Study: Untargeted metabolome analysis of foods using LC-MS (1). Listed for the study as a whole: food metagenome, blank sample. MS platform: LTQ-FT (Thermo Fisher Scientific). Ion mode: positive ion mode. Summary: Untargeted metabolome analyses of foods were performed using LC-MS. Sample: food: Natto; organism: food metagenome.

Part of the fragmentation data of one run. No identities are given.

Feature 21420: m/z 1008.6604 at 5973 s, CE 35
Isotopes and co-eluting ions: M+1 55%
437.104: 0.04
441.313: 0.08
442.327: 0.04
455.197: 0.06
536.245: 0.05
550.155: 0.04
554.331: 0.07
555.392: 0.04
568.277: 0.16
569.312: 0.06
649.389: 0.08
667.343: 0.19
668.474: 0.06
685.460: 1.00
686.485: 0.31
764.344: 0.09
780.553: 0.07
781.500: 0.05
849.463: 0.09
850.484: 0.09
877.487: 0.21
878.588: 0.12
894.765: 0.05
895.546: 0.15
896.603: 0.10
980.574: 0.04
990.539: 0.41
991.683: 0.28

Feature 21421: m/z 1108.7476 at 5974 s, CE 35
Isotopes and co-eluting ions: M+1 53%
370.187: 0.15
414.393: 0.07
441.290: 0.28
465.178: 0.09
483.239: 0.40
484.345: 0.06
554.411: 0.11
572.394: 0.07
578.357: 0.16
596.268: 0.64
597.347: 0.14
649.498: 0.07
667.427: 0.20
668.491: 0.06
677.415: 0.15
685.476: 0.10
695.412: 0.69
696.393: 0.15
739.526: 0.30
740.569: 0.06
764.363: 0.09
792.438: 0.24
905.476: 0.11
923.577: 0.29
924.608: 0.09
1036.628: 0.09
1090.697: 1.00
1091.714: 0.41

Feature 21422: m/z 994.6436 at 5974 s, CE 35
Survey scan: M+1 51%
441.283: 0.07
442.299: 0.06
455.163: 0.04
536.421: 0.04
554.366: 0.06
555.373: 0.08
568.280: 0.05
569.306: 0.07
650.409: 0.06
653.527: 0.06
654.465: 0.10
667.602: 0.07
668.422: 0.11
671.449: 0.51
672.480: 1.00
765.443: 0.06
767.538: 0.06
783.497: 0.04
835.668: 0.04
836.435: 0.12
864.483: 0.14
878.497: 0.06
895.802: 0.05
896.567: 0.22
959.507: 0.06
967.524: 0.04
977.550: 0.78
978.598: 0.04

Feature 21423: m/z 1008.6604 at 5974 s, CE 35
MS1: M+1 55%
443.354: 0.07
455.102: 0.11
456.269: 0.09
550.330: 0.08
552.304: 0.08
568.381: 0.10
569.315: 0.19
570.367: 0.15
650.465: 0.09
651.455: 0.11
668.489: 0.20
669.436: 0.15
685.459: 0.31
686.392: 0.78
687.447: 0.73
748.384: 0.08
766.388: 0.11
781.478: 0.15
782.460: 0.21
784.416: 0.07
850.584: 0.10
851.505: 0.11
878.419: 0.18
879.480: 0.39
896.717: 0.10
897.540: 0.16
991.272: 0.12
992.555: 1.00

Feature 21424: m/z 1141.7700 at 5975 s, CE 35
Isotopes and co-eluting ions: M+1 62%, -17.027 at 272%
884.503: 0.31
1012.531: 1.00
1123.458: 0.63

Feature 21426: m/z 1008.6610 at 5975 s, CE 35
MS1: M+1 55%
441.290: 0.12
455.088: 0.08
554.377: 0.10
555.361: 0.12
569.410: 0.23
570.551: 0.08
632.186: 0.09
649.254: 0.08
650.310: 0.13
667.455: 0.13
668.419: 0.26
669.385: 0.10
685.442: 0.52
686.470: 1.00
687.577: 0.45
765.530: 0.08
781.469: 0.14
782.501: 0.09
850.420: 0.25
851.544: 0.12
877.716: 0.08
878.549: 0.30
879.665: 0.20
896.564: 0.25
897.528: 0.20
982.503: 0.07
991.556: 0.60
992.564: 0.50

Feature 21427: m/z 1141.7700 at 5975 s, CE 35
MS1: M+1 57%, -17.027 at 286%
500.085: 0.34
600.459: 0.25
676.376: 0.23
796.288: 0.82
1010.074: 0.46
1053.696: 0.75
1095.295: 1.00

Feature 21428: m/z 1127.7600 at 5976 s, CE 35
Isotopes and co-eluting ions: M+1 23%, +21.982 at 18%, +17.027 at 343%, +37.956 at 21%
530.477: 0.63
614.640: 0.24
757.388: 0.32
909.556: 0.57
940.848: 1.00
994.640: 0.86
996.554: 0.48
1029.669: 0.47
1109.774: 0.65

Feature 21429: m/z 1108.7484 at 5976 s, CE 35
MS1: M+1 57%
370.260: 0.11
441.243: 0.16
442.247: 0.16
483.238: 0.25
484.223: 0.22
554.366: 0.08
573.385: 0.07
578.276: 0.09
579.191: 0.12
596.320: 0.40
597.319: 0.47
598.479: 0.07
667.577: 0.10
668.401: 0.16
686.511: 0.11
695.371: 0.28
696.428: 0.54
697.416: 0.07
739.468: 0.10
740.517: 0.27
793.499: 0.17
905.877: 0.08
906.783: 0.10
923.576: 0.12
924.553: 0.29
1037.706: 0.13
1091.655: 1.00
1092.676: 0.33

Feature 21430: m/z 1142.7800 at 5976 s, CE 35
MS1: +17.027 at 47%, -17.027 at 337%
810.074: 1.00
956.826: 0.40
983.532: 0.54
1096.000: 0.33
1107.881: 0.37

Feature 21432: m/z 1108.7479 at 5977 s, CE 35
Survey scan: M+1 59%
342.132: 0.03
370.188: 0.14
414.299: 0.04
441.347: 0.23
465.295: 0.08
483.186: 0.26
508.095: 0.03
509.187: 0.04
526.360: 0.03
536.338: 0.03
554.432: 0.05
572.523: 0.08
578.213: 0.14
596.389: 0.49
667.380: 0.17
677.355: 0.11
685.405: 0.07
695.432: 0.56
721.485: 0.04
739.511: 0.30
764.402: 0.05
792.328: 0.16
824.295: 0.03
905.540: 0.08
923.539: 0.21
1036.680: 0.08
1072.816: 0.03
1090.778: 1.00

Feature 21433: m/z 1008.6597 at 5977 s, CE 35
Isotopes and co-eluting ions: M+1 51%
441.351: 0.12
442.323: 0.11
537.378: 0.10
551.292: 0.09
555.445: 0.09
568.437: 0.17
569.413: 0.16
570.313: 0.14
667.336: 0.09
668.386: 0.20
669.428: 0.17
685.489: 0.44
686.456: 1.00
687.516: 0.77
781.451: 0.18
850.642: 0.15
851.485: 0.09
861.499: 0.09
877.332: 0.09
878.581: 0.24
879.500: 0.32
895.736: 0.13
896.601: 0.18
897.589: 0.27
974.480: 0.10
982.774: 0.09
992.069: 0.51
992.765: 0.64

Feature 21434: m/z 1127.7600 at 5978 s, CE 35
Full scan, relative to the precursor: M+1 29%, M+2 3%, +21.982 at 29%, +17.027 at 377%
433.577: 1.00
515.644: 0.82
569.044: 0.18
804.468: 0.42

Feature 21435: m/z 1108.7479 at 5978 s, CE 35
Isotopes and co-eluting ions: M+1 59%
370.173: 0.09
441.283: 0.18
442.351: 0.11
483.153: 0.20
484.190: 0.22
554.060: 0.08
555.414: 0.07
578.333: 0.09
579.399: 0.11
596.290: 0.34
597.270: 0.48
598.351: 0.09
668.394: 0.10
678.341: 0.08
686.516: 0.07
695.369: 0.30
696.405: 0.45
697.508: 0.08
739.420: 0.09
740.462: 0.26
792.337: 0.09
793.429: 0.17
923.525: 0.07
924.583: 0.25
925.489: 0.08
1037.633: 0.10
1091.641: 1.00
1092.791: 0.39

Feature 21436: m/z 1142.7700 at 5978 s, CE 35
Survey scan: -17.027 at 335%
957.114: 0.72
1027.781: 0.85
1106.722: 1.00
1124.286: 0.59

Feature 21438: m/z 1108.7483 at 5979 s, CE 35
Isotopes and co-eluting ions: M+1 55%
352.184: 0.04
370.234: 0.14
414.296: 0.04
441.372: 0.25
465.131: 0.08
483.188: 0.37
536.349: 0.06
554.418: 0.09
568.298: 0.04
572.434: 0.10
578.269: 0.21
596.245: 0.63
649.381: 0.05
665.250: 0.04
667.405: 0.18
677.368: 0.14
685.553: 0.06
695.366: 0.62
721.585: 0.04
739.553: 0.28
764.365: 0.10
792.439: 0.20
905.589: 0.12
923.642: 0.31
1018.687: 0.06
1036.650: 0.10
1072.622: 0.06
1090.653: 1.00

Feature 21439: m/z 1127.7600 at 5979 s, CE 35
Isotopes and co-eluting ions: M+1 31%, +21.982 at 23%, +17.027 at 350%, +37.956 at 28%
376.811: 0.53
465.346: 0.34
527.318: 1.00
626.150: 0.26
628.268: 0.58
648.694: 0.26
768.750: 0.73
879.661: 0.65
938.044: 0.54
965.349: 0.77
1028.028: 0.86
1095.933: 0.17
1109.470: 0.80

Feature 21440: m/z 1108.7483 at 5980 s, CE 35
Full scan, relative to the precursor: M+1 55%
370.154: 0.10
371.387: 0.07
441.265: 0.22
442.372: 0.10
465.179: 0.08
483.265: 0.18
484.267: 0.24
578.309: 0.08
579.303: 0.12
596.311: 0.37
597.345: 0.34
598.316: 0.08
667.326: 0.07
668.396: 0.11
678.376: 0.13
695.414: 0.25
696.394: 0.49
697.487: 0.13
739.490: 0.14
740.544: 0.19
793.470: 0.13
906.641: 0.08
923.684: 0.10
924.607: 0.26
925.562: 0.10
1037.598: 0.09
1091.687: 1.00
1092.785: 0.38

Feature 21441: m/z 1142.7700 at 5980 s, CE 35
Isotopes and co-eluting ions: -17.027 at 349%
782.850: 1.00
805.351: 0.68

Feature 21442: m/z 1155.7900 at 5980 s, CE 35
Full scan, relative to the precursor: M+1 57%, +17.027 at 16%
322.942: 0.72
712.873: 0.89
970.120: 0.52
970.969: 0.17
1068.732: 0.62
1084.074: 0.59
1138.078: 1.00

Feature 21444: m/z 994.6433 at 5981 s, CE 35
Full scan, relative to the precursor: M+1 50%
342.235: 0.03
395.101: 0.02
423.109: 0.03
441.307: 0.11
455.182: 0.05
508.273: 0.02
536.269: 0.06
540.345: 0.03
550.287: 0.04
554.433: 0.07
568.252: 0.08
631.276: 0.03
649.254: 0.06
653.465: 0.13
657.415: 0.03
667.316: 0.14
671.420: 1.00
746.419: 0.02
764.400: 0.08
766.507: 0.07
835.385: 0.10
845.430: 0.03
863.528: 0.13
877.637: 0.06
895.534: 0.17
958.644: 0.03
966.706: 0.03
976.554: 0.56

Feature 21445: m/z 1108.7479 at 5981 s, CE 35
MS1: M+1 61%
370.207: 0.15
423.228: 0.03
441.326: 0.23
465.331: 0.07
483.156: 0.39
526.322: 0.04
536.209: 0.05
554.268: 0.07
572.323: 0.07
578.352: 0.13
596.379: 0.68
649.434: 0.05
665.354: 0.05
667.395: 0.17
677.409: 0.11
685.498: 0.06
695.423: 0.66
721.835: 0.03
739.410: 0.27
757.604: 0.03
764.352: 0.08
792.496: 0.16
905.510: 0.10
923.607: 0.29
1018.312: 0.03
1036.568: 0.09
1072.655: 0.07
1090.634: 1.00

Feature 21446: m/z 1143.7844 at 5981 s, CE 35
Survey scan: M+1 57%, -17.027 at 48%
406.750: 0.60
706.224: 0.96
802.877: 0.49
972.479: 0.39
1012.929: 0.27
1125.697: 1.00

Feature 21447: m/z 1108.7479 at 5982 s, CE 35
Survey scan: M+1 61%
370.161: 0.11
371.225: 0.06
441.287: 0.16
442.275: 0.11
483.236: 0.20
484.250: 0.16
554.360: 0.06
578.397: 0.09
579.396: 0.09
596.269: 0.33
597.308: 0.40
667.390: 0.08
668.473: 0.12
678.340: 0.09
695.323: 0.21
696.394: 0.43
697.468: 0.07
739.559: 0.12
740.578: 0.20
765.342: 0.06
793.414: 0.15
906.611: 0.09
923.699: 0.08
924.629: 0.22
1037.585: 0.08
1073.669: 0.07
1091.732: 1.00
1092.815: 0.29

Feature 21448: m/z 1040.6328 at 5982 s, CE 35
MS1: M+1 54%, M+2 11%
338.077: 0.03
393.113: 0.03
451.501: 0.03
459.296: 0.11
473.029: 0.05
486.897: 0.04
554.400: 0.03
572.383: 0.12
582.391: 0.05
600.224: 0.12
667.245: 0.07
680.985: 0.05
681.650: 0.04
699.461: 0.13
703.414: 1.00
713.202: 0.04
751.467: 0.04
796.331: 0.11
812.446: 0.10
863.485: 0.03
881.158: 0.11
891.370: 0.06
909.438: 0.19
925.664: 0.07
927.458: 0.13
1004.474: 0.08
1022.528: 0.46
1023.516: 0.04

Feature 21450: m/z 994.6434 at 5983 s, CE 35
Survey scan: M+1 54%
342.152: 0.03
423.032: 0.03
441.336: 0.09
455.293: 0.06
508.305: 0.03
536.326: 0.06
540.312: 0.03
550.290: 0.04
554.364: 0.10
568.360: 0.10
572.407: 0.03
649.352: 0.06
653.449: 0.11
657.427: 0.04
667.450: 0.14
671.442: 1.00
764.335: 0.06
766.480: 0.08
782.331: 0.04
817.515: 0.02
835.436: 0.11
845.407: 0.02
863.534: 0.12
877.495: 0.06
895.562: 0.20
958.511: 0.04
966.547: 0.03
976.627: 0.56

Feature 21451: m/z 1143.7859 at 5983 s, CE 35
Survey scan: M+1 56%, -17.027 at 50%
343.259: 0.29
507.658: 0.88
857.339: 0.90
862.630: 1.00
899.418: 0.78
993.468: 0.50
1099.897: 0.40

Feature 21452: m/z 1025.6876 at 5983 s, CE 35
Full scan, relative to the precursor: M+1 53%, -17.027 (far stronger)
413.342: 1.00
524.492: 0.48
655.846: 0.29
674.457: 0.35
780.548: 0.61
888.599: 0.22
908.898: 0.62
910.010: 0.77
980.317: 0.34

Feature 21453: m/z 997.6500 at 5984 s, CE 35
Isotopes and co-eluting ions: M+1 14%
441.358: 0.07
456.231: 0.07
554.286: 0.07
555.454: 0.09
556.470: 0.08
569.327: 0.07
570.280: 0.07
651.321: 0.08
654.401: 0.08
655.469: 0.12
667.506: 0.06
668.490: 0.13
669.382: 0.15
671.445: 0.36
672.473: 0.81
673.453: 0.99
674.528: 0.10
766.491: 0.07
768.523: 0.09
836.582: 0.07
837.474: 0.22
864.258: 0.07
865.452: 0.22
879.551: 0.07
897.415: 0.37
960.665: 0.08
978.563: 1.00
979.492: 0.13

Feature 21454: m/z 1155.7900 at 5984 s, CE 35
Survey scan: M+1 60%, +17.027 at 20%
559.234: 1.00

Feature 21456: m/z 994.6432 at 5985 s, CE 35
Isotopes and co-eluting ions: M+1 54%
423.163: 0.03
437.119: 0.03
441.304: 0.08
455.153: 0.05
508.094: 0.03
536.263: 0.05
540.344: 0.03
550.263: 0.04
554.422: 0.08
568.295: 0.08
635.322: 0.02
649.408: 0.08
653.466: 0.09
657.456: 0.04
667.353: 0.11
671.502: 1.00
764.426: 0.08
766.421: 0.07
780.519: 0.03
782.417: 0.04
835.444: 0.10
845.502: 0.03
863.450: 0.14
877.538: 0.06
895.621: 0.16
958.622: 0.04
966.457: 0.04
976.537: 0.58

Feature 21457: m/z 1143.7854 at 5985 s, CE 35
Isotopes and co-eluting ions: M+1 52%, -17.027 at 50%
385.694: 0.34
640.859: 0.38
767.197: 0.21
786.986: 1.00

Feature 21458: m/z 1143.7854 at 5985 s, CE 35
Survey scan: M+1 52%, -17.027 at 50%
493.104: 0.31
664.160: 0.45
781.465: 0.47
806.098: 0.76
817.492: 1.00
1107.559: 0.34

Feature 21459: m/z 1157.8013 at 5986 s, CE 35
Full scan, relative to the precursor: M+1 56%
454.389: 0.30
809.667: 1.00
938.444: 0.36
1139.976: 0.78

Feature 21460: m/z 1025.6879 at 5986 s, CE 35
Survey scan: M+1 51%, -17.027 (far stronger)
524.361: 0.26
674.372: 0.38
858.385: 0.48
862.351: 1.00
912.362: 0.38

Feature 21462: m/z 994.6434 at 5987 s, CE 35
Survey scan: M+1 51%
441.322: 0.09
455.220: 0.05
508.190: 0.03
536.193: 0.04
540.427: 0.03
550.371: 0.03
554.343: 0.09
568.296: 0.09
635.397: 0.03
649.349: 0.06
653.402: 0.13
657.531: 0.03
667.406: 0.14
671.453: 1.00
672.413: 0.14
764.474: 0.06
766.593: 0.05
782.403: 0.03
835.407: 0.10
863.417: 0.10
864.476: 0.03
877.569: 0.05
895.434: 0.15
896.538: 0.03
958.535: 0.03
966.611: 0.03
976.579: 0.47
977.603: 0.10

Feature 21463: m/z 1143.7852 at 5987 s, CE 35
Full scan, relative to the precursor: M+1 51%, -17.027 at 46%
345.336: 1.00
653.496: 1.00
838.586: 0.96
869.752: 0.82

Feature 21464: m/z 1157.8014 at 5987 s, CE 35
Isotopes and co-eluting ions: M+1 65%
434.335: 0.55
682.937: 0.65
857.512: 0.47
860.481: 1.00

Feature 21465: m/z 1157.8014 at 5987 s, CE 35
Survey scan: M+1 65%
405.144: 0.97
635.656: 0.34
823.284: 0.57
857.828: 0.15
926.616: 1.00
979.831: 0.46
1011.508: 0.42
1023.190: 0.40
1073.542: 0.32
1141.750: 0.43

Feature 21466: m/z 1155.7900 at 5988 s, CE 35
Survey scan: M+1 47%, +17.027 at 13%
783.906: 0.20
1084.412: 0.21
1111.398: 0.51
1141.271: 1.00

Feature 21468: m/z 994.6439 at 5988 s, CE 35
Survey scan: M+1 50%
441.209: 0.11
455.219: 0.05
508.257: 0.03
536.246: 0.06
540.392: 0.03
550.264: 0.03
554.317: 0.10
568.293: 0.07
631.326: 0.02
635.390: 0.03
649.425: 0.05
653.399: 0.11
667.318: 0.12
668.319: 0.03
671.454: 1.00
672.528: 0.13
764.335: 0.07
766.417: 0.07
835.371: 0.11
836.524: 0.03
863.507: 0.13
877.462: 0.05
895.470: 0.17
896.612: 0.03
958.480: 0.03
966.541: 0.03
976.566: 0.53
977.675: 0.09

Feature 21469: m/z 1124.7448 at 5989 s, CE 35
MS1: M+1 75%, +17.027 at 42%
433.827: 0.47
597.245: 0.58
632.575: 0.50
643.597: 0.16
695.596: 0.75
696.202: 0.13
738.944: 0.49
755.457: 0.76
756.643: 0.98
799.524: 0.49
895.628: 1.00
1081.983: 0.14
1107.638: 0.19
1108.871: 0.37

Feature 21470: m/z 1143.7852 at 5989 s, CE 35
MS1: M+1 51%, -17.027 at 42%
710.044: 0.31
764.395: 0.76
767.317: 0.23
830.387: 0.25
1087.544: 0.45
1107.525: 0.17
1126.849: 1.00

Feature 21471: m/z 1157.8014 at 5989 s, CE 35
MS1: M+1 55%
496.550: 0.21
624.888: 0.23
842.841: 0.34
1039.803: 0.43
1072.362: 0.52
1083.600: 1.00
1111.714: 0.16

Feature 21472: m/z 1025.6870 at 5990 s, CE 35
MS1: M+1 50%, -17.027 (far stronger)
488.125: 0.96
607.442: 0.70
799.787: 0.85
1007.757: 1.00

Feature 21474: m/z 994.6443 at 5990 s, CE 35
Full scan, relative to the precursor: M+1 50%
342.190: 0.03
395.244: 0.02
441.305: 0.08
455.270: 0.05
536.266: 0.05
540.459: 0.03
550.318: 0.03
554.416: 0.08
568.310: 0.08
635.304: 0.03
649.445: 0.05
653.410: 0.11
667.387: 0.12
671.445: 1.00
672.483: 0.10
764.377: 0.07
766.527: 0.06
782.386: 0.03
835.393: 0.08
863.441: 0.12
864.510: 0.03
877.505: 0.04
895.490: 0.18
896.628: 0.02
958.514: 0.03
966.565: 0.04
976.502: 0.58
977.574: 0.08

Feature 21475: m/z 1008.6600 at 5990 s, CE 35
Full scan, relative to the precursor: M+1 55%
427.272: 0.03
437.052: 0.03
441.398: 0.09
455.135: 0.07
522.231: 0.03
536.265: 0.05
540.404: 0.04
550.310: 0.05
554.331: 0.09
568.339: 0.14
582.384: 0.03
631.321: 0.03
649.365: 0.10
653.526: 0.04
667.455: 0.20
671.415: 0.32
685.450: 1.00
764.464: 0.08
780.529: 0.16
782.299: 0.04
831.315: 0.04
849.407: 0.15
859.484: 0.05
877.474: 0.28
893.702: 0.04
895.614: 0.27
980.588: 0.06
990.522: 0.66

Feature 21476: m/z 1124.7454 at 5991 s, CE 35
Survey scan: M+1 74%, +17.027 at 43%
449.311: 1.00
695.536: 0.53
741.421: 0.36
782.663: 0.75
852.573: 0.25
880.987: 0.69
912.623: 0.48
1019.392: 0.40
1042.344: 0.51
1060.617: 0.17
1088.436: 0.59
1106.813: 0.59

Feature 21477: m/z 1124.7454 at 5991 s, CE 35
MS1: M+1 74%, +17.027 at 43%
578.357: 0.84
643.276: 0.17
756.766: 1.00
811.402: 0.39
900.203: 0.24
930.659: 0.31
1052.718: 0.74

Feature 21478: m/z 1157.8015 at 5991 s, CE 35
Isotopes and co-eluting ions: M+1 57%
341.202: 1.00
885.899: 0.67
943.028: 0.86
1109.193: 1.00

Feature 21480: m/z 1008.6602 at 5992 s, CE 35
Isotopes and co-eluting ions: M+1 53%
342.207: 0.04
395.117: 0.04
423.316: 0.03
427.253: 0.04
437.284: 0.03
441.330: 0.09
455.271: 0.07
550.244: 0.03
554.326: 0.06
568.270: 0.12
582.302: 0.04
631.385: 0.03
649.410: 0.09
653.546: 0.05
667.529: 0.22
671.363: 0.29
685.444: 1.00
764.427: 0.09
780.487: 0.08
782.386: 0.04
849.461: 0.19
859.437: 0.03
877.509: 0.25
895.031: 0.03
895.663: 0.23
972.488: 0.04
980.560: 0.04
990.559: 0.62
